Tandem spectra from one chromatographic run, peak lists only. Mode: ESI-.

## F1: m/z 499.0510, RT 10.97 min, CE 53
249.0223 4
124.0087 62
79.9577 100

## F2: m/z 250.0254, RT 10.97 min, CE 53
125.0133 11
124.0087 22
80.9572 14
79.9577 100

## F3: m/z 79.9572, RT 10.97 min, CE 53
79.9577 100
59.2461 5
51.6925 5

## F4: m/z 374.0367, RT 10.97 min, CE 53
124.0087 43
79.9577 100

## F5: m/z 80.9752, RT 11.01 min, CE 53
68.3319 95
68.2429 96
65.5973 90
64.8380 100
62.2125 91

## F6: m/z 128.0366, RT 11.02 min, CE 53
128.0370 100
83.9579 18
64.7398 8
54.0937 8

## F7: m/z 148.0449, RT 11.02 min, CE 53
123.3901 40
120.0410 43
96.0684 41
91.9901 100
79.1759 42
75.8128 40
69.5217 36
68.8509 37
66.1983 40
63.7527 38

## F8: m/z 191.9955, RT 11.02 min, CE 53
163.5815 6
124.0088 44
97.1812 6
91.1581 6
83.0870 5
79.9578 100
66.4270 5
64.1797 6

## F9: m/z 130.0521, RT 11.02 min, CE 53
130.0524 100
128.0370 37
91.9902 28
62.9674 22

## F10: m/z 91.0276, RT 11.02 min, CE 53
55.2214 94
53.7734 100

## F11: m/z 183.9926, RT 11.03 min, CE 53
113.9901 15
95.0837 9
91.9910 21
78.0818 10
74.9983 10
69.9993 41
68.9958 100

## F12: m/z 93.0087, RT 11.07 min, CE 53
93.0103 100
65.0147 88
64.0069 78
55.0459 52
54.0425 58

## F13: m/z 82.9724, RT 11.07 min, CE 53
66.9593 100

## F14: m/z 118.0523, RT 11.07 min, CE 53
118.0524 31
91.9904 11
74.0249 100
72.0092 45

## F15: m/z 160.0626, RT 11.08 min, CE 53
160.0630 56
123.5489 32
116.0734 69
109.7345 32
91.9916 100
86.7139 42
52.4125 26

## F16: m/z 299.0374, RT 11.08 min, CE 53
299.0368 51
242.2820 46
133.1521 49
91.9915 100
80.9657 47
79.9577 97
54.0405 31

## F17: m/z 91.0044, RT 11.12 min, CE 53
78.7915 100
57.0545 92
55.1868 93

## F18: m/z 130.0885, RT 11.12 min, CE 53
130.0886 100
128.0368 13
94.9989 7
61.9884 15

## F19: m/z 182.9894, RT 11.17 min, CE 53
112.9870 26
68.9958 100

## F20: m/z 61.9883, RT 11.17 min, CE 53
61.9883 100

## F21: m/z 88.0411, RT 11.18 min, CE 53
88.0410 100
77.4677 3
73.6518 3
61.3227 3

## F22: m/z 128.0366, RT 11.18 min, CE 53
88.0409 100
61.9884 4

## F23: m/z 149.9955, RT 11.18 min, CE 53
149.9956 100
140.0772 45
139.0578 50
106.0891 48
106.0059 46
91.9901 85
76.9942 46
55.8999 40

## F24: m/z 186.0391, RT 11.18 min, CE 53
118.0525 100
91.9899 56
77.0021 26
74.0251 98
72.0094 37

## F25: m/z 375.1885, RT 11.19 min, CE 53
375.1885 67
359.3448 31
355.3240 33
140.0012 33
91.9933 100
74.0250 61
73.0409 69

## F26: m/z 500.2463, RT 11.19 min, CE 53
500.2489 100
388.1394 33
174.9289 27
129.1053 36
116.0732 40
91.9924 100

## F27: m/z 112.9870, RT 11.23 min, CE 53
112.9872 4
68.9958 100

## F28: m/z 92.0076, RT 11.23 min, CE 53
58.8154 72
55.6336 72
52.6475 100

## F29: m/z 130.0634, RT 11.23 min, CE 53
89.0443 100
88.0410 51

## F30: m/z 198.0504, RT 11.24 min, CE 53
146.0791 7
130.0637 10
88.8869 6
88.0411 100
77.1073 5
67.0604 6

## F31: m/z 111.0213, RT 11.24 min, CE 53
111.0214 59
95.8549 19
78.9595 100
68.0631 17

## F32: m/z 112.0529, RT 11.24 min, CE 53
112.0531 100
91.9925 11
58.7124 7
55.1300 7
54.3900 7
53.9186 7

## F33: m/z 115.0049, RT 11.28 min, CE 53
110.5716 26
109.9286 31
104.8091 32
91.9905 100
82.4436 29
81.1923 29
81.1564 28
71.0140 28
70.4628 25
67.5688 26
51.1860 27

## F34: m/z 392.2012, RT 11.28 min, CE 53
130.0636 8
88.0411 100

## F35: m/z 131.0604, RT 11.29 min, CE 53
89.0443 100
88.0411 53

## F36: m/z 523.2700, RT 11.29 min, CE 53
317.1328 3
270.2656 3
130.0636 9
88.0411 100

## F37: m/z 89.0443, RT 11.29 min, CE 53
82.0760 55
74.8976 55
71.0140 100

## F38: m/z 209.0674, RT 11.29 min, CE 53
157.1127 88
99.9645 77
91.9899 100
68.9791 63
55.9022 67

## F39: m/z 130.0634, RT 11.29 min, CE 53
96.0127 10
90.0453 100
89.0446 21
85.9843 11
71.0143 11
70.0043 9
53.9777 9

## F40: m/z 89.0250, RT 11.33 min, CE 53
89.0252 100
66.8859 2
59.1990 2
53.5799 2

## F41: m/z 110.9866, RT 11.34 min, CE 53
78.9595 100

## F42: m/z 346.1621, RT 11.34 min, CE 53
226.2417 76
205.0451 72
181.9967 75
102.0569 100
91.9921 76
91.0091 76
78.9595 67
60.0022 67

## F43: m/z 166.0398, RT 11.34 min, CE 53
124.6076 91
96.9247 87
88.5308 89
84.1567 100
73.2270 95
64.5711 85
55.7049 75

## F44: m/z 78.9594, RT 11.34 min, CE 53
78.9594 100
62.7139 3
60.7403 3
53.5558 3

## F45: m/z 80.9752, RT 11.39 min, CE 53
74.2275 100
62.5130 86
50.8553 88

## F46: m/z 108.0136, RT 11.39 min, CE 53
108.0138 3
64.9703 6
63.9625 100

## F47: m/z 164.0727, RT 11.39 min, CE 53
164.0721 75
147.0468 100
130.8950 37
99.9997 38
72.0093 66

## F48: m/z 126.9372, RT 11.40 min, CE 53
91.9939 33
91.9879 35
82.9466 100
69.9688 13

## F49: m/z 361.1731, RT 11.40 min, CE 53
361.1755 62
186.1264 59
87.0575 45
73.0411 100
72.0096 34
71.8989 29
71.8947 32

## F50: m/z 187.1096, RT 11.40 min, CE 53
187.1094 28
145.0997 100
92.9576 26
91.9915 46
56.9855 19

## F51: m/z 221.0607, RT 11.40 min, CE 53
173.0798 65
151.0387 66
143.0844 65
91.9934 72
91.9884 100
81.0227 77
65.0608 51

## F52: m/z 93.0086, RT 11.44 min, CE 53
93.0100 100
77.8337 61
69.0667 70
63.2738 55
58.0963 57
56.2568 70
54.2398 59
52.6777 52
50.1782 54

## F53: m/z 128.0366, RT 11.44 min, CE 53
128.0370 100
123.8617 9
120.4654 9
116.8047 9
92.1669 10
91.8551 9
81.7047 9
77.9843 9
77.1153 9
57.7410 8

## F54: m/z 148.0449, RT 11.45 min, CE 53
96.2761 87
91.9882 100
86.7963 95
82.4277 81
72.8474 96
67.4720 79

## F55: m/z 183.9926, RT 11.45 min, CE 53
113.9904 24
102.0963 12
91.9918 25
69.9993 56
68.9957 100

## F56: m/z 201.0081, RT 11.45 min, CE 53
152.4682 17
103.2190 15
91.9916 33
80.9655 100
78.4198 15
77.3769 16
63.6734 13
59.0138 28

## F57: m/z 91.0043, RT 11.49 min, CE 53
84.2163 100
52.4943 89
52.1902 94
51.4694 86

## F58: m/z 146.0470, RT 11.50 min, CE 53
129.0401 56
122.0015 6
103.0604 100
102.0572 26
101.0262 6
91.9899 7
87.8727 6
75.0280 5
71.9645 6
61.9883 46

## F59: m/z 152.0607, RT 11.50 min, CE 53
152.0611 34
134.0506 48
108.8944 5
107.0678 100
106.9871 5
91.9905 7
76.8929 5
76.0360 5

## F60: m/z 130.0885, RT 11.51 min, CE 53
130.0886 36
125.1479 8
103.1156 8
88.0410 100
61.9884 46
53.0302 7

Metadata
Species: Mus musculus
Instrument: Thermo Q Exactive Orbitrap
Preparation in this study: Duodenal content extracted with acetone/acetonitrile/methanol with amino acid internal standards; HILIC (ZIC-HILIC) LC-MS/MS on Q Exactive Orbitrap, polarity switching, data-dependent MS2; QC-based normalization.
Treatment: vehicle (saline)
Material: duodenum intestinal content
Time: 4 h after injection
Sample: chromatography: HILIC; Merck SeQuant ZIC-HILIC (150 x 2.1 mm, 5 µm); sample source: Intestinal content
Study: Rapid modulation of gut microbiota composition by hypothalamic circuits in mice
